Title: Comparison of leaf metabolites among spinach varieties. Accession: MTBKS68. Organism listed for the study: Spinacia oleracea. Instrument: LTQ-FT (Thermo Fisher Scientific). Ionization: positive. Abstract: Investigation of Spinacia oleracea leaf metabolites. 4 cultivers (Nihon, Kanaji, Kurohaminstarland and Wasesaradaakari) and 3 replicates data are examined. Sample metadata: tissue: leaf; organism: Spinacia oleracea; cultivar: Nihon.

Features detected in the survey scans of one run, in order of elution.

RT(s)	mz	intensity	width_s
1651	892.710	2.8e4	9
1651	743.114	2.4e4	21
1651	714.070	2.4e4	34
1651	609.264	1.8e4	45
1651	863.219	1.7e4	46
1651	1110.567	1.4e4	15
1654	825.427	3.8e4	9
1654	777.398	3.2e4	19
1654	892.586	3.0e4	69
1654	649.701	2.9e4	19
1654	971.246	2.5e4	31
1656	971.121	3.0e4	25
1656	970.996	2.2e4	27
1656	892.460	2.0e4	54
1656	469.353	1.8e4	43
1658	1019.955	3.7e4	8
1658	971.372	2.8e4	22
1658	793.522	2.6e4	65
1658	647.916	2.3e4	48
1660	714.270	4.9e4	17
1660	781.436	3.9e4	8
1660	609.300	8.3e3	22
1662	236.184	4.1e4	34
1662	142.097	3.5e4	13
1662	649.611	3.5e4	43
1662	649.337	2.5e4	52
1662	1020.098	2.2e4	28
1662	892.962	2.0e4	20
1662	376.029	2.0e4	76
1662	793.412	2.0e4	21
1662	1020.241	2.0e4	11
1662	811.383	7.3e3	31
1664	503.336	2.2e4	11
1667	714.170	4.8e4	14
1669	649.519	3.5e4	35
1669	793.744	3.2e4	41
1671	532.704	3.1e4	10
1671	376.042	2.2e4	31
1672	266.232	4.8e4	24
1672	236.184	4.4e4	21
1672	142.097	3.7e4	7
1672	249.206	2.1e4	35
1672	647.583	2.0e4	18
1672	347.076	1.8e4	48
1674	595.393	2.0e4	37
1676	267.550	1.8e4	13
1676	304.641	8.5e3	13
1677	649.701	4.0e4	31
1677	376.032	2.3e4	21
1680	714.570	4.5e4	29
1680	142.097	3.8e4	53
1680	267.551	3.2e4	8
1680	595.310	2.2e4	16
1680	267.556	2.0e4	15
1682	1143.381	2.9e4	12
1682	224.185	1.4e4	8
1682	143.118	1.2e4	32
1682	394.320	1.0e4	21
1684	793.634	3.7e4	14
1684	595.477	2.5e4	10
1684	223.433	1.4e4	10
1684	610.211	1.0e4	73
1684	239.212	6.5e3	7
1686	649.428	4.4e4	21
1686	990.481	2.3e4	21
1686	609.264	1.5e4	39
1688	1019.813	2.2e4	23
1688	971.475	1.9e4	17
1688	988.422	1.5e4	21
1688	809.430	9.5e3	17
1688	188.019	7.8e3	13
1690	971.396	3.2e4	21
1690	525.714	2.5e4	15
1690	541.280	1.7e4	13
1690	972.427	1.5e4	19
1690	394.330	1.2e4	15
1690	971.496	9.7e3	17
1690	810.448	6.5e3	17
1692	377.041	4.5e4	23
1692	793.411	2.0e4	30
1692	811.366	7.4e3	13
1695	892.712	2.9e4	19
1695	612.208	1.8e4	72
1695	988.502	1.1e4	17
1695	972.479	8.6e3	19
1697	971.425	3.7e4	21
1697	1118.722	2.5e4	50
1697	988.449	1.1e4	23
1697	522.096	1.1e4	30
1697	1020.528	1.1e4	19
1697	1019.669	8.3e3	23
1699	541.281	2.0e4	62
1699	344.149	1.9e4	8
1699	198.185	1.1e4	51
1699	609.299	1.0e4	23
1699	537.124	7.7e3	31
1701	892.837	1.8e4	24
1701	714.770	1.5e4	34
1701	239.212	1.1e4	14
1705	249.206	1.7e4	12
1710	266.232	4.6e4	69
1710	714.170	3.4e4	7
1710	540.620	4.5e3	16
1713	236.184	2.7e4	12
1713	359.076	1.3e4	34
1715	224.185	1.4e4	21
1717	1145.535	4.8e4	15
1717	693.784	4.7e4	13
1717	679.368	4.1e4	15
1717	673.270	2.4e4	8
1720	503.336	2.4e4	17
1723	781.436	4.2e4	8
1723	649.394	3.3e4	10
1727	376.042	1.6e4	33
1730	377.041	4.2e4	38
1730	810.899	1.5e4	86
1730	382.029	1.2e4	84
1732	1013.494	4.4e4	12
1732	142.097	3.8e4	29
1732	143.118	1.2e4	31
1734	627.763	3.5e4	14
1734	823.375	1.5e4	43
1734	971.450	1.1e4	22
1734	188.019	9.3e3	27
1737	376.029	1.8e4	32
1742	249.206	1.6e4	45
1744	236.183	3.3e4	11
1744	810.934	1.0e4	17
1744	969.379	9.5e3	10
1746	361.091	7.2e3	10
1748	142.097	3.5e4	65
1748	236.184	3.5e4	12
1748	609.299	8.7e3	26
1751	347.076	2.8e4	7
1751	381.035	1.9e4	127
1753	609.261	1.4e4	86
1755	379.038	3.3e4	34
1755	266.232	3.2e4	8
1755	811.382	9.6e3	60
1757	391.284	9.2e3	77
1759	470.356	1.2e4	39
1759	607.265	9.7e3	15
1761	810.378	2.1e4	788
1761	394.318	8.5e3	23
1766	188.019	7.5e3	14
1768	809.358	1.1e4	20
1768	809.379	9.9e3	33
1771	377.041	4.0e4	46
1771	540.598	1.0e4	21
1771	304.641	7.9e3	50
1773	266.232	3.7e4	22
1773	415.448	9.1e3	12
1774	376.042	1.9e4	40
1777	699.180	1.4e4	10
1779	349.578	2.8e4	8
1779	142.098	2.6e4	22
1779	1103.701	9.9e3	28
1779	349.570	9.6e3	8
1779	267.236	6.3e3	12
1781	974.532	3.9e4	8
1781	236.184	3.6e4	41
1781	235.182	1.9e4	17
1781	198.185	1.5e4	15
1781	812.418	1.0e4	26
1785	1155.840	5.0e4	11
1785	933.064	1.3e4	26
1785	1156.114	8.9e3	9
1787	765.441	5.0e4	9
1787	612.207	2.1e4	18
1787	440.360	2.0e4	9
1787	188.018	8.4e3	54
1789	394.345	1.1e4	22
1789	1120.728	8.8e3	24
1789	540.621	6.6e3	57
1792	972.451	1.1e4	16
1794	1295.607	3.0e4	9
1794	1145.536	2.0e4	14
1796	189.018	8.8e3	71
1801	142.097	3.4e4	17
1801	224.185	1.4e4	10
1801	405.459	5.4e3	17
1803	932.332	1.2e4	10
1803	1139.651	7.7e3	29
1806	932.494	4.0e4	12
1806	932.637	3.9e4	26
1806	1087.906	2.2e4	33
1806	1088.240	1.6e4	14
1806	1123.677	1.1e4	52
1806	198.185	1.0e4	29
1809	932.351	2.5e4	35
1809	1088.075	1.5e4	44
1809	394.337	7.5e3	17
1811	932.206	2.3e4	38
1811	188.019	8.1e3	46
1811	378.042	7.0e3	90
1813	1145.535	4.3e4	12
1813	1162.563	4.1e4	9
1813	932.922	2.6e4	21
1813	224.185	1.5e4	28
1813	553.261	9.7e3	26
1815	142.097	3.1e4	22
1815	810.933	1.1e4	24
1818	932.780	2.7e4	49
1818	1087.406	1.1e4	24
1818	823.375	6.9e3	31
1821	377.041	4.9e4	33
1821	469.353	3.1e4	120
1821	304.641	1.1e4	40
1821	610.263	5.2e3	23
1823	236.184	3.7e4	33
1825	439.346	7.4e3	39
1825	794.365	5.5e3	21
1827	810.879	1.8e4	59
1827	972.457	1.4e4	26
1827	1103.698	7.6e3	21
1829	955.453	5.0e4	19
1829	266.232	3.7e4	42
1829	541.281	2.1e4	42
1831	517.716	4.3e4	28
1831	793.365	1.4e4	21
1834	142.097	3.2e4	22
1834	972.427	1.7e4	21
1836	793.383	6.9e3	20
1838	653.149	2.9e4	10
1842	1088.073	8.6e3	9
1844	378.042	6.4e3	64
1847	236.184	3.6e4	17
1847	249.206	1.8e4	55
1847	198.185	1.0e4	54
1849	539.628	1.1e4	21
1849	188.019	9.0e3	35
1849	361.092	6.5e3	21
1851	645.269	5.0e4	10
1851	322.646	2.6e4	19
1851	662.317	2.5e4	13
1851	609.264	1.8e4	114
1851	661.286	1.5e4	12
1853	540.620	9.7e3	15
1853	1120.726	9.0e3	39
1855	377.041	4.3e4	11
1855	645.303	1.6e4	21
1855	812.418	8.4e3	19
1855	811.437	5.4e3	20
1857	376.034	4.2e4	15
1857	142.097	2.9e4	19
1857	381.035	1.0e4	18
1859	143.118	1.3e4	13
1859	235.165	8.0e3	22
1861	142.097	2.6e4	30
1861	808.276	1.1e4	25
1863	969.947	2.9e4	34
1866	236.184	3.2e4	15
1866	807.622	2.4e4	34
1866	381.035	1.3e4	28
1866	188.019	7.1e3	37
1866	969.296	7.0e3	24
1871	244.191	3.9e4	9
1871	969.146	3.7e4	36
1873	553.260	1.4e4	53
1873	808.087	6.9e3	40
1875	969.747	3.9e4	49
1875	969.695	9.1e3	19
1875	189.018	7.7e3	66
1877	969.547	5.1e4	43
1877	808.291	5.1e4	57
1877	969.346	4.6e4	59
1877	379.038	3.2e4	27
1877	1103.700	8.8e3	68
1879	236.184	3.7e4	25
1879	818.412	1.1e4	30
1881	142.097	3.1e4	42
1881	469.353	2.8e4	28
1881	1044.963	2.5e4	42
1881	810.900	2.2e4	18
1881	1045.363	1.5e4	48
1883	1044.761	1.3e4	47
1883	811.381	8.8e3	107
1883	266.235	5.0e3	19
1885	266.232	4.3e4	47
1885	844.307	3.3e4	42
1885	142.098	2.5e4	13
1885	1045.163	2.0e4	26
1885	844.808	1.6e4	21
1885	968.945	1.6e4	39
1885	969.098	7.5e3	36
1887	808.458	3.1e4	55
1887	810.399	2.3e4	66
1887	1012.766	1.5e4	31
1887	807.922	8.3e3	43
1889	1495.738	1.7e4	288
1891	844.475	3.6e4	42
1891	188.018	8.0e3	15
1893	1012.967	2.2e4	45
1893	394.336	1.2e4	51
1896	376.042	1.9e4	35
1896	378.026	1.8e4	610
1896	224.185	1.2e4	21
1898	1013.167	2.3e4	52
1900	1013.368	2.1e4	19
1900	609.262	1.8e4	77
1904	844.140	2.4e4	52
1908	541.281	2.5e4	108
1908	683.160	1.9e4	8
1910	236.184	3.7e4	19
1910	844.976	1.5e4	10
1910	143.118	1.2e4	53
1910	968.942	9.1e3	15
1912	377.041	4.2e4	42
1912	415.197	8.2e3	15
1912	235.165	5.3e3	10
1912	361.091	5.3e3	21
1914	415.448	1.6e4	15
1914	1132.733	1.0e4	15
1916	236.184	3.3e4	8
1916	540.620	7.9e3	29
1923	553.595	8.7e3	24
1925	609.264	1.8e4	49
1925	189.018	5.4e3	27
1927	266.232	3.8e4	21
1927	808.290	2.3e4	14
1927	540.600	7.5e3	134
1929	198.185	1.1e4	104
1931	249.206	1.6e4	49
1933	553.261	9.1e3	48
1934	188.019	9.7e3	20
1936	142.097	2.9e4	36
1936	348.570	1.4e4	9
1936	810.432	1.3e4	24
1940	377.041	4.9e4	12
1940	236.184	3.8e4	26
1940	1120.726	9.4e3	53
1940	143.117	8.6e3	23
1941	381.035	1.6e4	38
1941	1012.765	1.3e4	22
1941	609.299	9.3e3	63
1941	810.949	5.2e3	9
1943	280.248	1.1e4	157
1943	347.076	9.8e3	38
1945	1123.607	5.3e3	17
1947	215.163	2.5e4	13
1947	810.399	1.7e4	14
1947	215.161	1.1e4	11
1947	1132.731	6.4e3	20
1949	811.918	2.9e4	240
1951	379.038	3.1e4	18
1951	439.357	1.9e4	6
1951	224.185	1.4e4	26
1951	304.641	1.0e4	82
1951	189.017	5.3e3	13
1951	469.340	4.7e3	15
1953	376.029	2.3e4	535
1955	142.097	3.2e4	29
1955	405.208	4.8e3	28
1957	236.183	3.6e4	6
1957	667.128	3.1e4	8
1957	609.262	1.6e4	34
1957	380.023	6.9e3	71
1957	266.235	4.5e3	21
1959	377.041	4.4e4	49
1959	266.232	3.1e4	35
1959	812.415	8.5e3	20
1961	649.342	1.4e4	8
1961	553.595	1.1e4	34
1963	394.338	1.0e4	18
1965	643.275	1.6e4	7
1965	316.279	1.1e4	9
1967	992.553	1.7e4	22
1967	249.206	1.7e4	26
1967	844.472	1.7e4	24
1967	1103.700	1.0e4	18
1967	304.636	5.0e3	12
1970	382.028	1.0e4	12
1970	811.438	6.4e3	20
1977	992.753	4.9e4	80
1977	266.233	3.3e4	10
1977	993.555	2.6e4	60
1977	681.144	2.2e4	9
1977	376.043	2.0e4	17
1977	394.328	9.4e3	14
1979	818.411	8.5e3	18
1979	540.936	6.9e3	15
1981	142.097	2.9e4	27
1981	1139.648	1.1e4	51
1983	541.281	2.3e4	86
1985	236.184	3.8e4	47
1985	810.399	2.4e4	37
1987	394.334	1.0e4	10
1987	1132.736	8.7e3	17
1989	993.355	4.7e4	65
1989	377.041	3.8e4	21
1989	189.017	6.7e3	56
1989	142.096	6.3e3	27
1989	379.030	4.4e3	19
1991	540.599	9.0e3	17
1991	992.695	6.4e3	15
1993	1241.440	8.6e3	27
1996	188.019	1.1e4	17
1996	551.351	6.8e3	15
1996	235.165	6.5e3	11
1998	810.433	1.0e4	38
